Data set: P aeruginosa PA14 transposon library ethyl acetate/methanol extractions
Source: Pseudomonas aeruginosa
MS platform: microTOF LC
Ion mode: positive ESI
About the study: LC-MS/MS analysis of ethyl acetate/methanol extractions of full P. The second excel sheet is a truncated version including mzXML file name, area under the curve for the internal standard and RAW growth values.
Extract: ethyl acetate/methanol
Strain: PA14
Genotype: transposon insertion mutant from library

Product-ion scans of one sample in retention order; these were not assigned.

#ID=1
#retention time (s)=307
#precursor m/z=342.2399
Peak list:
79.052/6
123.117/6
132.043/9
150.011/6
159.065/22
160.069/5
162.051/6
172.081/10
175.064/19
176.071/8
184.070/7
186.101/6
196.075/8
197.076/8
198.092/7
199.094/6
200.105/6
202.094/8
212.098/6
229.127/9
242.079/9
282.174/8
299.157/6
308.053/6
324.351/10
325.224/6
340.227/9
342.240/100
$$$$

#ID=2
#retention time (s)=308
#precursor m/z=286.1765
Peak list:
118.064/2
130.065/2
146.060/7
147.065/13
158.059/2
159.064/4
160.073/3
172.080/2
174.051/8
175.062/81
176.067/7
184.074/3
186.054/78
187.054/6
188.070/28
189.086/4
192.061/3
193.069/2
198.088/2
200.076/4
201.073/4
202.081/8
205.129/2
206.107/2
214.086/4
237.126/2
284.162/3
286.178/100
$$$$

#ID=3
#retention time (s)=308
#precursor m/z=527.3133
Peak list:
93.065/11
102.091/10
153.118/10
169.052/18
187.055/8
201.005/10
203.016/10
211.128/77
212.146/10
213.157/11
225.197/9
253.131/10
305.118/9
352.271/8
357.183/56
358.185/19
359.184/9
378.661/10
381.259/58
382.256/35
387.155/11
391.166/9
405.169/8
415.215/10
416.226/9
438.200/8
484.726/9
527.317/100
$$$$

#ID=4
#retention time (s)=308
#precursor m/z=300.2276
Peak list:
132.079/2
144.037/2
145.048/3
157.071/2
159.068/25
160.078/4
168.068/4
169.092/2
172.076/14
173.072/6
175.053/3
184.076/10
185.079/6
186.055/6
196.074/2
198.097/2
200.057/2
202.082/3
220.175/3
226.126/2
228.124/2
233.275/3
254.167/3
260.064/2
286.181/4
298.217/35
300.229/100
$$$$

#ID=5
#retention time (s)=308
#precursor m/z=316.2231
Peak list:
79.058/6
130.061/5
135.085/5
145.048/5
146.058/29
148.065/5
158.059/5
159.064/23
162.055/12
163.046/6
170.055/5
172.069/11
173.077/9
175.064/47
176.065/11
184.072/5
185.024/5
187.059/6
188.070/10
189.082/13
198.106/5
202.089/12
223.994/6
227.107/9
229.107/5
245.107/10
314.212/86
316.225/100
$$$$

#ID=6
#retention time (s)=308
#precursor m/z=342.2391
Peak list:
106.064/4
111.078/5
139.107/4
158.055/4
159.065/33
160.072/12
162.050/4
172.075/23
173.080/5
174.079/4
175.061/12
183.053/4
186.088/9
188.077/3
190.070/5
196.074/10
198.088/9
199.094/4
200.106/8
210.088/4
227.124/4
243.102/4
244.133/6
314.259/4
324.230/18
325.235/5
340.225/8
342.240/100
$$$$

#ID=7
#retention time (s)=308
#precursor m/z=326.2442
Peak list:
145.051/3
158.055/3
159.068/18
160.074/6
172.074/43
173.080/5
179.107/2
183.088/3
184.074/14
185.081/9
186.092/6
187.094/2
190.034/2
198.092/11
199.096/5
202.100/2
205.074/2
209.110/3
212.111/2
226.113/4
239.128/2
270.193/2
298.198/2
310.182/2
319.091/2
324.075/2
324.233/37
326.246/100
$$$$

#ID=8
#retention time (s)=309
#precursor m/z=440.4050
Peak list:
95.080/5
102.091/5
121.102/6
129.035/6
146.966/5
184.176/5
185.085/5
210.060/5
217.074/6
228.086/5
236.087/5
244.126/4
262.145/5
263.043/9
270.109/7
272.167/6
283.261/68
284.269/21
285.125/5
300.291/7
301.283/5
340.320/100
341.320/15
342.329/9
352.211/5
369.195/5
373.211/7
440.404/21
$$$$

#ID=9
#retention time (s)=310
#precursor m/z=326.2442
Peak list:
123.046/2
156.082/2
159.067/23
160.073/3
161.074/1
168.082/2
172.073/36
173.082/6
179.987/2
180.055/2
183.061/3
184.071/12
185.083/7
186.093/5
196.065/2
198.091/9
199.106/2
200.100/3
210.085/2
214.117/2
216.099/2
225.120/2
228.139/2
229.092/2
240.129/2
242.148/2
324.231/28
326.248/100
$$$$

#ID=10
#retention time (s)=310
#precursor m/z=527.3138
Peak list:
85.026/3
98.973/3
167.034/5
179.141/4
185.085/5
187.067/5
191.002/4
193.122/4
195.013/4
211.131/39
234.083/4
247.158/4
263.022/5
263.115/5
270.099/4
276.145/4
287.109/8
353.217/5
354.152/6
357.186/48
358.188/9
381.260/81
382.257/16
387.154/4
399.173/4
411.182/4
491.019/4
527.319/100
$$$$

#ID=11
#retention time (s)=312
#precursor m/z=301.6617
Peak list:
131.019/21
147.066/20
158.994/18
159.069/56
161.056/18
163.119/18
172.076/24
174.051/18
175.062/100
176.058/22
176.125/23
184.072/28
185.071/27
188.065/19
189.060/23
193.042/17
200.086/27
201.059/18
212.237/27
213.082/20
228.124/20
241.098/15
244.126/22
259.119/22
282.055/19
286.170/33
298.203/22
299.214/44
$$$$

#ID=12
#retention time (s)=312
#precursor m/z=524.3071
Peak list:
70.063/17
107.084/13
153.123/22
154.129/29
169.042/21
171.135/36
182.992/15
187.051/21
195.013/23
203.016/16
211.127/61
263.040/17
263.124/22
271.105/18
287.106/15
299.112/28
305.112/25
306.131/13
314.101/17
331.135/13
335.160/15
339.175/18
357.183/100
381.260/89
385.350/15
391.164/13
409.172/24
423.264/13
$$$$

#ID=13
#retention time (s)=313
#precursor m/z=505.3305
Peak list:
69.069/1
70.063/2
73.072/1
83.083/3
85.026/1
87.083/1
93.070/2
94.076/1
95.080/4
97.067/4
101.057/3
107.086/3
111.111/2
125.135/1
129.122/1
135.116/26
142.062/1
153.127/100
154.132/4
155.136/1
171.137/39
172.139/4
182.966/1
218.249/1
268.070/1
350.431/2
379.169/2
422.124/1
$$$$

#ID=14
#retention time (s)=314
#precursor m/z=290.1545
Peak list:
71.054/3
117.987/2
120.045/3
146.060/4
147.066/4
159.072/2
161.010/2
171.045/2
175.063/29
176.069/2
177.069/2
185.085/2
186.058/4
188.072/8
189.075/4
198.088/2
199.094/2
200.102/4
203.056/3
207.050/2
214.145/3
219.173/3
220.183/2
221.101/5
227.092/2
245.108/2
287.182/4
288.196/100
$$$$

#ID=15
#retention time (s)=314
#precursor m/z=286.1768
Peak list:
129.071/2
135.003/3
146.058/7
147.066/10
148.070/2
158.063/4
159.067/2
160.049/3
172.076/4
173.077/2
174.052/6
175.062/67
176.062/9
186.054/54
187.060/4
188.068/16
189.030/2
196.083/3
199.091/2
200.079/2
201.079/3
202.086/10
207.124/3
214.154/3
216.099/4
246.132/3
284.192/4
286.179/100
$$$$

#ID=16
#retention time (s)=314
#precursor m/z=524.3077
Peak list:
98.973/16
129.055/10
153.127/44
158.994/16
171.135/26
185.076/9
187.059/13
203.022/20
211.127/57
221.036/10
221.103/12
245.107/30
260.173/10
270.162/10
271.126/12
294.260/9
300.131/9
305.126/51
331.145/20
332.142/16
335.137/11
349.159/9
357.193/54
381.261/100
409.188/10
423.317/9
433.246/10
450.967/10
$$$$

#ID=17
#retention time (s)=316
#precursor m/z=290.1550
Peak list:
92.047/3
117.034/3
128.985/3
131.085/3
146.064/13
147.066/9
148.073/3
149.091/2
160.065/3
167.043/3
171.029/5
175.063/43
176.059/12
177.071/3
185.094/4
188.073/10
189.050/8
200.103/4
202.083/5
217.112/3
221.095/4
227.095/3
230.112/3
245.104/16
263.114/6
281.125/3
288.046/4
288.195/100
$$$$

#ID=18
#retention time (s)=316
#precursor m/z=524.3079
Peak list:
85.028/12
98.973/10
153.128/32
171.134/22
185.010/14
187.055/16
203.016/22
211.128/100
221.089/16
227.094/16
245.032/21
245.103/21
263.111/30
269.105/11
281.132/15
287.120/17
305.124/20
317.127/17
323.133/15
357.187/82
381.259/98
382.264/15
391.162/18
409.175/26
410.177/17
415.244/24
427.196/12
433.248/19
$$$$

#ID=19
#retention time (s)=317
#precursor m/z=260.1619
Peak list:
105.056/5
142.063/5
146.061/5
147.067/5
172.072/6
174.051/9
175.061/36
176.058/19
177.066/5
186.060/8
188.067/6
189.075/8
202.073/4
214.164/4
258.146/7
260.163/100
$$$$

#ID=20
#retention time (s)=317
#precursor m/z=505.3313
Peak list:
69.071/2
93.070/2
95.085/2
97.065/5
107.085/2
109.102/1
111.116/4
135.117/25
136.120/2
153.127/100
154.129/8
171.137/49
172.140/4
189.144/1
$$$$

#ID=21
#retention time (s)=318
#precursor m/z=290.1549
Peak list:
93.059/2
98.976/3
120.039/3
130.065/2
131.063/3
146.061/2
147.067/9
160.063/3
167.023/2
175.060/15
176.070/7
185.024/3
188.065/13
189.073/4
193.034/2
195.085/3
200.103/3
202.082/5
203.069/5
219.174/4
221.109/4
244.137/3
245.101/3
263.116/5
265.126/2
287.191/4
288.020/3
288.196/100
$$$$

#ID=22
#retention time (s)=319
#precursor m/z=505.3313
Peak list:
83.085/2
93.070/1
95.083/1
97.061/6
101.059/1
107.086/5
109.100/3
111.119/6
125.136/1
135.117/25
136.115/2
153.127/100
154.130/12
155.136/2
171.136/51
172.139/3
189.144/2
243.132/1
$$$$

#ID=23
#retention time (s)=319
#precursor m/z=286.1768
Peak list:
69.069/5
82.999/5
94.070/4
118.064/4
133.041/5
146.060/14
159.068/7
169.084/4
171.062/6
172.068/7
174.056/18
175.061/80
176.071/8
186.054/100
187.055/14
188.068/27
189.077/15
192.061/5
200.066/17
201.078/5
202.080/8
212.117/5
228.102/5
240.169/5
247.164/6
273.104/6
282.088/5
284.319/7
$$$$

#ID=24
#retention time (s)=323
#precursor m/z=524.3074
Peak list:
95.087/15
98.960/13
109.105/11
111.118/20
135.118/15
136.117/11
150.136/12
153.127/61
167.028/12
173.027/15
174.059/13
179.017/12
185.007/11
203.026/12
211.128/64
221.027/12
264.130/11
265.039/12
287.109/13
290.163/11
313.102/19
355.305/13
357.184/93
373.220/21
381.255/100
391.186/12
409.182/20
410.175/12
$$$$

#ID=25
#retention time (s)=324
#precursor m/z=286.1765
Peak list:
116.022/8
130.058/7
142.055/6
147.068/21
158.055/6
159.064/7
172.077/7
174.054/7
175.063/75
183.070/6
184.072/15
186.053/98
187.056/19
188.069/36
189.074/10
192.066/8
193.122/6
200.068/13
201.082/6
202.088/12
214.087/7
240.129/6
247.133/6
252.139/7
259.931/7
270.170/7
283.181/6
286.178/100
$$$$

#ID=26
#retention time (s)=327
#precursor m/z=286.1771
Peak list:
118.064/4
131.063/3
132.080/4
143.075/4
146.060/13
147.069/7
159.066/4
160.081/8
172.072/8
174.055/10
175.062/63
176.076/7
184.072/6
186.055/49
187.051/10
188.070/25
189.078/3
190.079/7
197.085/3
200.072/5
201.083/6
202.089/8
205.220/4
242.109/4
254.147/3
269.189/4
284.126/3
286.181/100
$$$$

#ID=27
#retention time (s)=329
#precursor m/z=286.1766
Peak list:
116.050/3
130.065/3
146.057/11
147.068/7
148.081/3
159.067/3
160.083/5
172.072/3
174.060/6
175.061/67
176.068/11
183.062/6
184.068/4
186.055/71
187.058/8
188.070/25
189.078/5
190.087/4
198.088/5
199.087/4
200.078/13
201.077/4
202.085/5
214.089/8
215.088/3
226.088/3
284.179/3
286.180/100
$$$$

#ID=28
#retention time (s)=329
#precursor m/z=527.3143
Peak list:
147.067/9
153.126/9
179.143/15
185.085/10
199.148/9
202.010/8
211.133/34
212.135/9
313.098/8
314.124/10
315.100/8
329.074/8
341.127/14
353.133/8
357.184/44
381.255/34
382.263/11
385.226/12
391.161/13
419.188/8
439.228/8
467.261/8
473.357/8
508.288/8
509.314/39
510.311/13
511.331/8
527.314/100
$$$$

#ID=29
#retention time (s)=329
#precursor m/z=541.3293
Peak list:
71.059/6
161.018/8
197.111/8
211.135/12
212.135/7
225.146/11
234.171/8
245.034/6
258.176/6
263.043/6
283.267/12
286.181/10
296.155/6
297.077/8
299.124/7
300.106/6
318.170/11
339.105/6
340.310/12
341.312/9
357.189/13
358.201/10
366.322/6
387.243/6
395.282/50
398.207/6
523.402/6
541.333/100
$$$$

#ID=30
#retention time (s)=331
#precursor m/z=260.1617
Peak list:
93.065/4
106.966/5
145.102/6
146.059/17
147.067/27
148.073/6
153.032/5
155.065/5
158.064/8
162.051/6
172.081/14
174.060/7
175.064/100
176.064/16
181.075/8
184.072/7
186.049/7
187.068/5
188.070/16
189.078/5
200.067/7
202.091/5
203.101/7
209.083/5
210.079/6
220.043/5
221.065/4
245.104/21
$$$$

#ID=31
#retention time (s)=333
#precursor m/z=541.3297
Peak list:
89.057/6
97.092/6
129.031/11
169.034/6
170.038/8
185.007/7
187.051/19
201.005/6
211.127/41
212.135/7
225.143/21
226.148/9
263.044/15
287.120/6
309.135/7
313.086/7
329.121/6
331.136/8
340.333/15
349.168/7
357.188/37
371.204/14
372.202/8
383.165/12
395.275/91
396.282/20
407.186/7
541.335/100
$$$$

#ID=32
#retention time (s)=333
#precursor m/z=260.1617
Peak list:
109.099/3
130.058/4
134.996/4
137.063/4
146.058/7
147.068/5
153.026/5
172.072/3
174.060/3
175.062/100
176.065/10
186.053/3
188.072/14
189.087/3
200.067/7
202.080/4
222.080/4
245.107/4
260.164/93
$$$$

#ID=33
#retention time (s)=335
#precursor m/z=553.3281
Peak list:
85.044/5
116.986/4
169.048/10
175.024/4
177.032/4
187.048/4
191.034/4
203.026/6
211.130/47
212.131/12
245.044/4
261.001/4
281.125/7
283.260/7
305.352/4
307.125/4
340.323/10
357.190/64
358.186/11
407.273/83
408.267/20
409.166/10
409.291/7
423.260/5
444.279/4
454.535/4
502.013/6
553.336/100
$$$$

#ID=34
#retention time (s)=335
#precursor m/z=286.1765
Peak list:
116.050/4
146.060/11
147.065/7
158.088/4
159.072/9
160.073/7
160.194/4
162.055/9
174.062/13
175.061/100
176.065/4
184.074/10
185.077/4
186.053/81
187.057/14
188.066/19
189.075/12
198.088/4
200.071/10
202.091/4
203.098/4
214.080/5
216.099/5
225.111/4
230.189/4
238.119/5
240.169/6
268.163/4
$$$$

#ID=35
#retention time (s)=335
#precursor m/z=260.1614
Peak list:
146.060/12
147.067/3
151.993/4
158.064/3
162.047/3
172.072/5
173.082/3
175.062/54
176.063/10
185.046/5
186.064/3
187.050/4
189.070/2
190.079/5
193.043/3
200.084/3
201.078/4
202.091/5
206.107/5
207.069/4
214.080/3
221.065/4
225.064/3
237.863/3
245.102/4
260.162/100
$$$$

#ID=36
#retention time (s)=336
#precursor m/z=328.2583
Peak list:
85.026/7
120.025/10
124.991/7
159.065/30
163.144/13
171.038/7
173.072/8
174.059/7
185.071/9
195.094/8
196.048/9
200.103/8
203.025/26
209.027/9
213.037/9
215.060/7
221.098/9
227.106/12
231.060/8
245.104/25
247.113/10
253.105/10
263.054/10
270.141/8
271.122/23
289.137/12
326.240/25
328.262/100
$$$$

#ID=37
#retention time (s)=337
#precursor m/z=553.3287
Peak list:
154.145/6
170.995/7
181.049/6
184.003/5
184.133/7
187.062/5
193.087/7
211.130/41
229.156/8
237.126/5
245.034/6
266.154/5
276.082/8
281.136/5
308.143/5
314.101/9
340.320/8
346.825/9
357.191/53
358.191/10
381.258/8
387.933/8
407.278/55
409.270/8
410.288/11
411.199/8
551.351/5
553.330/100
$$$$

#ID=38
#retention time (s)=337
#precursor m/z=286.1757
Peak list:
142.062/9
146.056/40
147.062/9
156.082/7
159.067/6
161.075/8
162.055/6
169.084/7
172.081/5
173.085/8
174.056/10
175.061/84
183.062/6
184.072/14
186.055/100
187.063/9
188.066/21
189.078/31
190.079/6
193.087/6
200.076/15
202.081/14
204.099/7
214.080/12
233.002/7
238.276/6
270.183/11
284.319/9
$$$$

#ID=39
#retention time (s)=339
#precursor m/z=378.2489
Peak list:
86.982/8
98.973/11
110.991/8
111.077/10
135.107/20
153.128/31
161.059/12
163.120/11
165.112/8
171.137/20
179.073/8
203.076/9
207.041/13
209.077/16
211.130/12
221.089/14
227.094/29
228.100/8
229.117/10
239.074/8
245.104/72
263.116/100
268.123/10
281.136/14
286.138/9
305.129/16
323.124/9
337.195/11
$$$$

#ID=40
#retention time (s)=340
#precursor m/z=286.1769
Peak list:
71.049/4
116.993/4
146.059/15
147.063/7
159.059/6
162.055/5
174.057/7
175.061/46
176.067/4
184.076/10
186.054/62
187.050/6
188.074/14
189.081/8
193.043/6
196.986/4
197.076/4
200.063/6
201.078/10
202.086/4
213.092/5
214.089/5
217.046/4
259.140/5
270.141/5
271.190/6
278.173/4
286.180/100
$$$$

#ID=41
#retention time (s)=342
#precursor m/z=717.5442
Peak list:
69.069/2
73.034/2
95.087/5
97.095/3
109.099/3
111.115/6
125.134/2
135.115/14
153.126/100
154.128/5
171.137/54
172.141/6
173.136/2
189.146/7
201.168/2
207.069/4
219.089/2
239.232/2
242.109/3
265.863/2
323.261/3
340.275/2
341.269/2
407.251/2
429.174/3
446.324/3
575.487/2
578.511/2
$$$$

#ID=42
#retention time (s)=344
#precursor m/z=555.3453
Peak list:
117.973/16
159.002/15
169.042/16
185.016/17
211.131/60
227.066/13
239.163/26
263.105/16
271.169/13
286.192/12
287.185/14
313.096/12
329.086/16
357.187/53
358.184/13
371.194/14
385.201/15
386.234/11
407.285/21
409.291/100
410.297/26
411.207/30
437.226/20
481.322/14
512.925/17
535.347/13
539.343/16
553.334/46
$$$$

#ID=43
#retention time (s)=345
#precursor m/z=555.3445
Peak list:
128.985/6
159.115/7
187.053/9
203.098/7
207.022/6
211.130/34
227.095/10
239.161/18
244.127/7
249.132/6
264.120/6
275.109/7
316.115/7
325.189/7
340.316/7
347.122/7
357.187/48
385.215/23
407.266/13
409.290/46
410.297/13
417.971/9
438.214/6
488.467/7
535.310/8
539.388/6
553.335/19
555.349/100
$$$$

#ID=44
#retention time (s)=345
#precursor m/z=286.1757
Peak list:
133.048/5
146.058/11
147.064/16
148.048/9
157.079/8
159.065/14
174.054/7
175.061/100
176.075/6
177.043/5
184.075/8
186.053/79
187.050/7
187.111/8
188.071/43
189.082/24
199.069/6
200.112/5
201.077/16
202.086/19
203.089/6
214.086/3
215.088/8
216.102/11
227.095/5
259.181/5
272.988/7
$$$$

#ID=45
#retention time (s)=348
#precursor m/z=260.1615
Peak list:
132.036/4
133.048/4
134.050/3
146.055/5
147.069/16
153.016/3
167.034/6
168.173/3
171.029/5
175.061/57
176.068/12
186.055/7
188.071/8
189.072/6
203.057/5
209.101/4
221.088/2
244.166/5
245.104/4
253.111/3
258.142/5
260.165/100
$$$$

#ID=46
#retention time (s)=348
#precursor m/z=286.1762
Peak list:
119.070/10
146.059/21
147.063/9
156.098/7
159.068/6
168.082/7
174.051/22
175.061/52
176.075/5
182.056/10
186.055/100
187.059/13
188.069/52
198.089/9
200.058/6
202.085/9
212.107/6
214.089/5
216.118/6
226.126/9
233.071/10
242.089/5
244.137/15
270.257/8
275.162/5
284.191/6
$$$$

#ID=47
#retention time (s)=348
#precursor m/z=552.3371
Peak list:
135.115/17
153.122/15
158.993/16
173.018/14
182.984/11
199.164/35
203.022/14
211.130/70
227.092/17
239.157/28
245.104/17
263.116/34
271.117/11
281.118/15
287.119/12
304.673/12
315.153/11
331.148/13
335.146/12
357.190/94
358.202/11
385.221/40
405.003/16
409.289/100
410.176/14
419.209/12
443.266/24
461.279/14
$$$$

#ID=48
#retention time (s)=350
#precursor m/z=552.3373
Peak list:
85.030/21
98.975/13
135.118/14
153.124/30
163.147/30
165.006/15
169.044/22
171.131/13
181.157/27
199.175/25
211.130/61
221.107/16
227.089/16
228.095/13
237.116/12
239.160/48
263.121/29
273.144/15
287.113/13
305.122/13
317.134/16
357.186/70
385.216/19
409.172/19
409.289/100
411.207/16
425.244/20
443.256/19
$$$$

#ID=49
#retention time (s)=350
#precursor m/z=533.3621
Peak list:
69.068/3
71.049/2
83.085/11
84.088/2
93.071/5
95.086/5
97.067/5
100.073/2
107.089/3
109.098/5
110.104/3
111.083/5
135.117/15
136.124/2
139.145/2
153.126/100
154.130/7
163.146/50
164.152/6
171.136/18
172.139/7
173.144/3
181.158/45
182.156/7
199.169/32
203.116/2
276.163/4
531.392/3
$$$$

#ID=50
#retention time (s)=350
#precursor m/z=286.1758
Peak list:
145.049/4
146.057/19
147.067/8
159.064/8
162.053/10
172.081/3
175.061/62
176.067/4
184.072/4
185.085/5
186.054/56
187.059/12
188.067/5
199.062/9
200.066/8
201.079/11
202.085/7
214.100/3
222.128/3
226.126/3
284.318/5
286.179/100
$$$$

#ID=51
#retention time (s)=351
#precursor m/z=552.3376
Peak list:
98.979/11
153.125/18
158.997/16
161.010/11
163.079/11
199.166/19
203.017/34
211.127/41
217.178/13
221.037/11
222.109/11
239.156/34
240.169/10
249.142/16
263.122/11
281.051/10
305.140/12
317.114/13
329.132/15
331.136/14
357.191/36
373.125/10
379.158/18
383.252/10
385.214/20
409.292/100
419.197/14
550.618/16
$$$$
